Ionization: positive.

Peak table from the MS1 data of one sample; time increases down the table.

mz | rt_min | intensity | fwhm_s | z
616.560 | 17.62 | 4.7e1 | 4 | -
574.523 | 17.62 | 4.4e1 | 9 | -
663.654 | 17.62 | 3.3e1 | 12 | -
430.910 | 17.62 | 3.2e1 | 5 | -
673.620 | 17.62 | 2.1e1 | 4 | -
604.572 | 17.63 | 6.2e1 | 2 | -
265.963 | 17.63 | 5.7e1 | 10 | -
750.514 | 17.63 | 4.2e1 | 7 | -
658.614 | 17.63 | 3.7e1 | 3 | -
687.635 | 17.63 | 2.6e1 | 6 | -
362.926 | 17.63 | 2.2e1 | 3 | -
611.502 | 17.63 | 2.1e1 | 5 | -
691.671 | 17.64 | 2.3e1 | 5 | -
473.346 | 17.64 | 2.2e1 | 6 | -
584.608 | 17.64 | 2.0e1 | 3 | -
618.588 | 17.65 | 5.8e1 | 7 | -
536.515 | 17.65 | 4.6e1 | 6 | -
672.641 | 17.65 | 3.8e1 | 6 | -
533.463 | 17.65 | 3.5e1 | 5 | -
659.595 | 17.65 | 3.4e1 | 5 | -
631.592 | 17.65 | 3.0e1 | 5 | -
520.474 | 17.65 | 3.0e1 | 9 | -
584.486 | 17.65 | 2.8e1 | 5 | -
511.496 | 17.65 | 2.1e1 | 4 | -
595.584 | 17.66 | 4.4e1 | 5 | -
623.622 | 17.66 | 3.2e1 | 4 | -
523.479 | 17.66 | 3.2e1 | 5 | -
625.515 | 17.66 | 1.8e1 | 5 | -
518.470 | 17.66 | 1.6e1 | 3 | -
644.593 | 17.67 | 5.3e1 | 10 | -
591.563 | 17.67 | 4.4e1 | 3 | -
522.495 | 17.67 | 4.2e1 | 10 | -
526.536 | 17.67 | 2.9e1 | 4 | -
509.466 | 17.67 | 1.8e1 | 3 | -
609.469 | 17.67 | 1.6e1 | 5 | -
576.548 | 17.67 | 5.6e1 | 3 | -
535.485 | 17.67 | 3.5e1 | 10 | -
583.590 | 17.67 | 3.4e1 | 3 | -
686.663 | 17.67 | 3.4e1 | 4 | -
613.536 | 17.67 | 3.2e1 | 5 | -
763.510 | 17.67 | 2.8e1 | 4 | -
545.473 | 17.67 | 2.6e1 | 4 | -
505.439 | 17.67 | 1.9e1 | 5 | -
525.502 | 17.68 | 3.7e1 | 9 | -
508.488 | 17.68 | 2.3e1 | 5 | -
677.551 | 17.68 | 2.2e1 | 5 | -
385.287 | 17.68 | 2.1e1 | 7 | -
526.527 | 17.69 | 3.9e1 | 6 | -
617.568 | 17.69 | 3.4e1 | 6 | -
694.702 | 17.69 | 3.1e1 | 4 | -
689.669 | 17.69 | 2.5e1 | 5 | -
716.708 | 17.69 | 2.3e1 | 4 | -
366.323 | 17.69 | 2.2e1 | 8 | -
498.399 | 17.69 | 1.6e1 | 3 | -
770.744 | 17.69 | 1.5e1 | 3 | -
582.596 | 17.70 | 5.4e1 | 8 | -
575.516 | 17.70 | 5.0e1 | 8 | -
581.567 | 17.70 | 4.8e1 | 7 | -
589.530 | 17.70 | 3.8e1 | 5 | -
313.236 | 17.70 | 2.6e1 | 4 | -
717.553 | 17.70 | 2.4e1 | 5 | -
710.662 | 17.70 | 2.1e1 | 6 | -
170.089 | 17.70 | 1.1e1 | 3 | -
664.668 | 17.71 | 5.1e1 | 3 | -
579.555 | 17.71 | 4.7e1 | 13 | -
393.298 | 17.71 | 1.4e1 | 5 | -
585.623 | 17.71 | 1.4e1 | 4 | -
527.549 | 17.71 | 1.2e1 | 4 | -
567.553 | 17.72 | 5.1e1 | 9 | -
577.543 | 17.72 | 4.9e1 | 12 | -
524.513 | 17.72 | 4.8e1 | 4 | -
670.622 | 17.72 | 3.6e1 | 8 | -
570.483 | 17.72 | 2.7e1 | 5 | -
415.299 | 17.72 | 2.1e1 | 3 | -
674.637 | 17.72 | 4.8e1 | 3 | -
602.544 | 17.72 | 4.8e1 | 3 | -
644.609 | 17.72 | 4.7e1 | 7 | -
651.659 | 17.72 | 4.3e1 | 3 | -
523.492 | 17.72 | 3.6e1 | 4 | -
598.605 | 17.72 | 3.5e1 | 7 | -
583.598 | 17.72 | 2.8e1 | 6 | -
521.469 | 17.72 | 2.3e1 | 5 | -
424.358 | 17.72 | 1.6e1 | 6 | -
536.501 | 17.73 | 5.0e1 | 3 | -
625.648 | 17.73 | 3.1e1 | 4 | -
627.554 | 17.73 | 2.8e1 | 4 | -
494.462 | 17.73 | 2.2e1 | 4 | -
136.025 | 17.73 | 1.8e1 | 6 | -
514.538 | 17.73 | 1.6e1 | 4 | -
576.532 | 17.74 | 5.9e1 | 8 | -
662.641 | 17.74 | 5.8e1 | 4 | 1
605.573 | 17.74 | 4.5e1 | 5 | -
551.519 | 17.74 | 4.5e1 | 10 | -
617.559 | 17.74 | 4.3e1 | 4 | -
589.545 | 17.74 | 4.2e1 | 4 | -
534.491 | 17.74 | 4.1e1 | 6 | -
663.454 | 17.74 | 3.8e1 | 7 | -
510.500 | 17.74 | 3.2e1 | 10 | -
530.462 | 17.74 | 2.2e1 | 6 | -
701.651 | 17.74 | 2.1e1 | 7 | -
527.523 | 17.74 | 1.7e1 | 4 | -
669.587 | 17.74 | 1.6e1 | 3 | -
500.513 | 17.74 | 1.5e1 | 5 | -
646.623 | 17.75 | 5.8e1 | 2 | -
593.572 | 17.75 | 5.5e1 | 10 | -
588.534 | 17.75 | 4.8e1 | 4 | -
581.579 | 17.75 | 4.8e1 | 3 | -
621.611 | 17.75 | 4.3e1 | 8 | -
690.678 | 17.75 | 4.2e1 | 13 | -
637.648 | 17.75 | 3.4e1 | 3 | -
399.303 | 17.75 | 2.2e1 | 5 | -
492.451 | 17.75 | 2.0e1 | 6 | -
538.528 | 17.76 | 5.8e1 | 15 | -
576.540 | 17.76 | 5.4e1 | 4 | -
615.553 | 17.76 | 4.2e1 | 5 | -
537.510 | 17.76 | 3.8e1 | 10 | -
619.591 | 17.76 | 3.6e1 | 9 | -
496.477 | 17.76 | 3.4e1 | 5 | -
549.510 | 17.76 | 3.1e1 | 3 | -
718.722 | 17.76 | 2.8e1 | 5 | -
686.658 | 17.76 | 2.7e1 | 4 | -
304.981 | 17.76 | 1.9e1 | 8 | -
493.444 | 17.76 | 1.6e1 | 5 | -
449.369 | 17.76 | 1.2e1 | 3 | -
630.585 | 17.77 | 5.0e1 | 18 | -
676.665 | 17.77 | 4.9e1 | 6 | -
553.545 | 17.77 | 3.7e1 | 5 | -
661.632 | 17.77 | 3.7e1 | 6 | -
573.497 | 17.77 | 3.1e1 | 5 | -
680.697 | 17.77 | 2.8e1 | 5 | -
511.491 | 17.77 | 2.3e1 | 4 | -
371.276 | 17.77 | 2.1e1 | 3 | -
550.526 | 17.77 | 6.2e1 | 7 | -
610.624 | 17.77 | 5.1e1 | 4 | -
562.521 | 17.77 | 4.8e1 | 3 | -
575.519 | 17.77 | 3.8e1 | 3 | -
559.483 | 17.77 | 3.2e1 | 6 | -
741.688 | 17.77 | 1.3e1 | 4 | -
927.237 | 17.78 | 1.3e1 | 6 | -
660.636 | 17.79 | 5.1e1 | 4 | -
674.647 | 17.79 | 4.5e1 | 3 | -
510.489 | 17.79 | 3.5e1 | 5 | -
719.549 | 17.79 | 3.4e1 | 3 | -
651.647 | 17.81 | 4.2e1 | 4 | -
117.964 | 17.82 | 5.5e1 | 2 | -
240.885 | 17.83 | 2.8e1 | 6 | -
358.809 | 17.83 | 5.0e1 | 8 | -
244.887 | 17.83 | 3.7e1 | 4 | -
155.972 | 17.83 | 2.9e1 | 4 | -
370.828 | 17.84 | 5.5e1 | 4 | -
275.884 | 17.84 | 5.3e1 | 3 | -
126.964 | 17.85 | 3.8e1 | 4 | -
139.468 | 17.85 | 1.8e1 | 4 | -
102.014 | 17.86 | 2.5e1 | 4 | -
498.688 | 17.87 | 1.0e1 | 4 | -
413.753 | 17.88 | 2.4e1 | 4 | -
215.890 | 17.88 | 1.9e1 | 5 | -
253.909 | 17.88 | 6.0e1 | 4 | -
425.764 | 17.88 | 3.8e1 | 5 | -
133.927 | 17.90 | 2.7e1 | 8 | -
371.833 | 17.91 | 2.1e1 | 4 | -
175.955 | 17.91 | 2.0e1 | 5 | -
151.958 | 17.91 | 2.0e1 | 5 | -
129.951 | 17.91 | 1.9e1 | 5 | -
112.958 | 17.92 | 5.9e1 | 17 | -
294.862 | 17.92 | 2.3e1 | 8 | -
129.955 | 17.92 | 1.6e1 | 4 | -
184.985 | 17.93 | 3.1e1 | 4 | -
163.992 | 17.93 | 2.5e1 | 6 | -
140.958 | 17.94 | 2.9e1 | 14 | -
153.000 | 17.94 | 2.0e1 | 4 | -
230.877 | 17.94 | 1.7e1 | 4 | -
494.798 | 17.94 | 3.4e1 | 7 | -
176.970 | 17.94 | 2.4e1 | 5 | -
130.006 | 17.94 | 2.3e1 | 7 | -
109.020 | 17.94 | 1.9e1 | 13 | -
525.699 | 17.94 | 1.7e1 | 4 | -
494.812 | 17.95 | 3.1e1 | 6 | -
126.962 | 17.95 | 2.8e1 | 5 | -
131.976 | 17.95 | 2.4e1 | 6 | -
127.966 | 17.95 | 2.4e1 | 3 | -
153.953 | 17.95 | 2.1e1 | 4 | -
480.716 | 17.95 | 1.7e1 | 3 | -
180.993 | 17.95 | 1.3e1 | 11 | -
156.967 | 17.96 | 5.5e1 | 5 | -
110.521 | 17.96 | 3.3e1 | 9 | -
199.989 | 17.96 | 3.1e1 | 3 | -
512.814 | 17.97 | 3.4e1 | 4 | -
117.936 | 17.97 | 2.7e1 | 10 | -
102.013 | 17.97 | 2.1e1 | 5 | -
285.888 | 17.97 | 1.5e1 | 3 | -
165.987 | 17.98 | 1.4e1 | 4 | -
185.981 | 17.98 | 1.0e1 | 4 | -
304.891 | 17.99 | 5.2e1 | 4 | -
129.959 | 17.99 | 1.9e1 | 7 | -
217.861 | 17.99 | 1.8e1 | 6 | -
275.888 | 17.99 | 6.1e1 | 9 | -
115.967 | 17.99 | 3.7e1 | 4 | -
282.909 | 17.99 | 1.9e1 | 4 | -
109.023 | 17.99 | 1.5e1 | 4 | -
136.461 | 17.99 | 1.5e1 | 7 | -
206.435 | 17.99 | 1.4e1 | 6 | -
512.823 | 18.01 | 3.0e1 | 12 | -
146.974 | 18.01 | 1.8e1 | 7 | -
176.975 | 18.01 | 1.6e1 | 3 | -
131.927 | 18.01 | 1.6e1 | 2 | -
125.466 | 18.01 | 1.2e1 | 6 | -
169.981 | 18.02 | 5.6e1 | 6 | -
149.954 | 18.02 | 4.1e1 | 4 | -
184.981 | 18.02 | 2.8e1 | 7 | -
158.000 | 18.02 | 2.4e1 | 4 | -
262.855 | 18.02 | 2.1e1 | 6 | -
139.003 | 18.02 | 1.7e1 | 4 | -
404.790 | 18.02 | 1.4e1 | 6 | -
263.867 | 18.03 | 4.1e1 | 11 | -
299.904 | 18.03 | 2.7e1 | 5 | -
140.997 | 18.03 | 1.5e1 | 5 | -
151.951 | 18.03 | 1.0e1 | 4 | -
213.892 | 18.04 | 1.8e1 | 3 | -
185.913 | 18.04 | 1.5e1 | 4 | -
268.889 | 18.04 | 1.1e1 | 5 | -
137.984 | 18.05 | 2.4e1 | 6 | -
153.000 | 18.05 | 2.0e1 | 5 | -
131.970 | 18.05 | 2.0e1 | 3 | -
262.863 | 18.05 | 2.0e1 | 7 | -
110.519 | 18.06 | 2.8e1 | 10 | -
244.868 | 18.06 | 2.5e1 | 4 | -
125.965 | 18.06 | 1.6e1 | 3 | -
148.468 | 18.06 | 1.1e1 | 7 | -
304.893 | 18.07 | 3.2e1 | 14 | -
140.961 | 18.07 | 2.1e1 | 6 | -
285.896 | 18.07 | 2.1e1 | 5 | -
478.725 | 18.07 | 1.3e1 | 4 | -
435.733 | 18.07 | 1.0e1 | 6 | -
305.903 | 18.08 | 1.8e1 | 5 | -
127.457 | 18.08 | 1.5e1 | 4 | -
100.506 | 18.09 | 1.8e1 | 4 | -
185.913 | 18.10 | 1.6e1 | 3 | -
145.930 | 18.11 | 4.2e1 | 7 | -
131.931 | 18.11 | 1.5e1 | 6 | -
109.023 | 18.11 | 1.1e1 | 5 | -
481.703 | 18.11 | 9.1e0 | 5 | -
335.804 | 18.11 | 9.1e0 | 4 | -
171.991 | 18.13 | 3.2e1 | 3 | -
275.889 | 18.15 | 3.7e1 | 8 | -
509.714 | 18.16 | 2.7e1 | 13 | -
276.900 | 18.16 | 3.5e1 | 4 | -
597.657 | 18.16 | 1.6e1 | 3 | -
112.960 | 18.17 | 3.4e1 | 6 | -
247.870 | 18.17 | 2.2e1 | 5 | -
115.968 | 18.19 | 4.2e1 | 15 | -
512.816 | 18.19 | 2.0e1 | 7 | -
165.448 | 18.19 | 1.0e1 | 4 | -
256.893 | 18.20 | 2.9e1 | 4 | -
193.920 | 18.21 | 1.1e1 | 6 | -
149.954 | 18.23 | 1.4e1 | 5 | -
138.973 | 18.24 | 1.1e1 | 5 | -
156.969 | 18.27 | 1.5e1 | 7 | -
100.932 | 18.27 | 1.2e1 | 11 | -
193.925 | 18.28 | 1.6e1 | 2 | -
143.959 | 18.29 | 4.8e1 | 10 | -
158.000 | 18.29 | 1.8e1 | 5 | -
137.963 | 18.29 | 1.1e1 | 7 | -
102.016 | 18.29 | 9.6e0 | 3 | -
145.930 | 18.31 | 4.3e1 | 6 | -
241.887 | 18.33 | 2.6e1 | 7 | -
159.972 | 18.34 | 5.3e1 | 4 | -
115.967 | 18.35 | 2.2e1 | 4 | -
276.890 | 18.35 | 2.1e1 | 4 | -
275.891 | 18.35 | 1.8e1 | 4 | -
135.946 | 18.35 | 1.6e1 | 4 | -
217.860 | 18.35 | 1.4e1 | 8 | -
235.873 | 18.36 | 1.9e1 | 6 | -
361.789 | 18.37 | 1.2e1 | 6 | -
131.930 | 18.38 | 1.3e1 | 7 | -
131.971 | 18.39 | 1.2e1 | 4 | -
303.881 | 18.40 | 1.2e1 | 8 | -
363.788 | 18.42 | 2.0e1 | 10 | -
145.933 | 18.43 | 3.0e1 | 3 | -
186.959 | 18.43 | 4.6e1 | 6 | -
235.866 | 18.43 | 1.8e1 | 3 | -
101.964 | 18.44 | 9.7e0 | 4 | -
117.937 | 18.45 | 2.8e1 | 9 | -
115.968 | 18.46 | 1.9e1 | 9 | -
107.955 | 18.49 | 1.5e1 | 5 | -
143.962 | 18.49 | 5.0e1 | 29 | -
140.956 | 18.49 | 1.0e1 | 6 | -
102.012 | 18.49 | 9.6e0 | 3 | -
186.958 | 18.50 | 4.3e1 | 6 | -
146.936 | 18.50 | 2.4e1 | 6 | -
406.769 | 18.53 | 1.2e1 | 6 | -
256.889 | 18.54 | 1.0e1 | 5 | -
182.977 | 18.54 | 3.1e1 | 5 | -
114.971 | 18.55 | 2.5e1 | 8 | -
184.977 | 18.55 | 1.1e1 | 5 | -
453.771 | 18.56 | 1.3e1 | 5 | -
163.941 | 18.60 | 1.1e1 | 8 | -
241.884 | 18.61 | 1.7e1 | 13 | -
258.888 | 18.62 | 5.1e1 | 4 | -
186.956 | 18.62 | 3.7e1 | 4 | -
159.970 | 18.65 | 2.4e1 | 4 | -
263.873 | 18.65 | 2.1e1 | 5 | -
144.961 | 18.65 | 9.7e0 | 2 | -
145.930 | 18.66 | 4.1e1 | 5 | -
137.964 | 18.67 | 1.0e1 | 4 | -
100.933 | 18.71 | 2.4e1 | 21 | -
146.938 | 18.73 | 3.4e1 | 22 | -
303.884 | 18.73 | 1.0e1 | 5 | -
263.869 | 18.74 | 1.9e1 | 7 | -
275.877 | 18.74 | 1.3e1 | 5 | -
139.964 | 18.75 | 3.1e1 | 4 | -
159.966 | 18.76 | 1.9e1 | 3 | -
111.971 | 18.76 | 2.0e1 | 5 | -
256.891 | 18.76 | 1.0e1 | 2 | -
258.886 | 18.77 | 3.5e1 | 6 | -
139.966 | 18.79 | 2.6e1 | 9 | -
112.955 | 18.79 | 1.3e1 | 3 | -
114.964 | 18.80 | 2.2e1 | 7 | -
143.958 | 18.81 | 3.2e1 | 4 | -
163.941 | 18.83 | 2.2e1 | 3 | -
156.972 | 18.83 | 1.1e1 | 4 | -
128.951 | 18.85 | 4.5e1 | 4 | -
142.961 | 18.86 | 2.6e1 | 8 | -
182.973 | 18.86 | 1.7e1 | 6 | -
135.946 | 18.87 | 3.3e1 | 23 | -
101.968 | 18.89 | 9.1e0 | 2 | -
453.781 | 18.92 | 1.2e1 | 4 | -
258.886 | 18.92 | 2.9e1 | 5 | -
262.861 | 18.96 | 1.3e1 | 4 | -
241.881 | 18.96 | 1.1e1 | 6 | -
154.964 | 18.96 | 9.1e0 | 2 | -
158.006 | 19.00 | 1.0e1 | 7 | -
114.968 | 19.01 | 1.4e1 | 5 | -
101.966 | 19.01 | 9.8e0 | 8 | -
163.939 | 19.03 | 2.1e1 | 8 | -
263.867 | 19.04 | 2.2e1 | 3 | -
128.948 | 19.09 | 3.8e1 | 6 | 1
408.785 | 19.11 | 1.0e1 | 3 | -
107.951 | 19.13 | 2.9e1 | 5 | -
146.940 | 19.14 | 2.8e1 | 17 | -
258.886 | 19.14 | 2.2e1 | 3 | -
100.931 | 19.15 | 2.2e1 | 4 | -
163.939 | 19.16 | 1.7e1 | 12 | -
154.971 | 19.17 | 9.1e0 | 6 | -
246.859 | 19.18 | 1.2e1 | 3 | -
118.941 | 19.19 | 5.3e1 | 7 | 1
235.877 | 19.19 | 1.2e1 | 4 | -
186.956 | 19.22 | 2.7e1 | 4 | -
143.960 | 19.25 | 3.6e1 | 12 | -
139.962 | 19.27 | 1.7e1 | 3 | -
135.945 | 19.28 | 4.5e1 | 29 | -
262.857 | 19.34 | 1.2e1 | 7 | -
408.781 | 19.36 | 1.0e1 | 3 | -
114.965 | 19.36 | 1.3e1 | 6 | -
135.949 | 19.38 | 4.2e1 | 6 | -
182.969 | 19.38 | 1.1e1 | 4 | -
142.964 | 19.41 | 2.0e1 | 11 | -
163.947 | 19.42 | 1.6e1 | 7 | -
106.994 | 19.44 | 1.1e1 | 7 | -
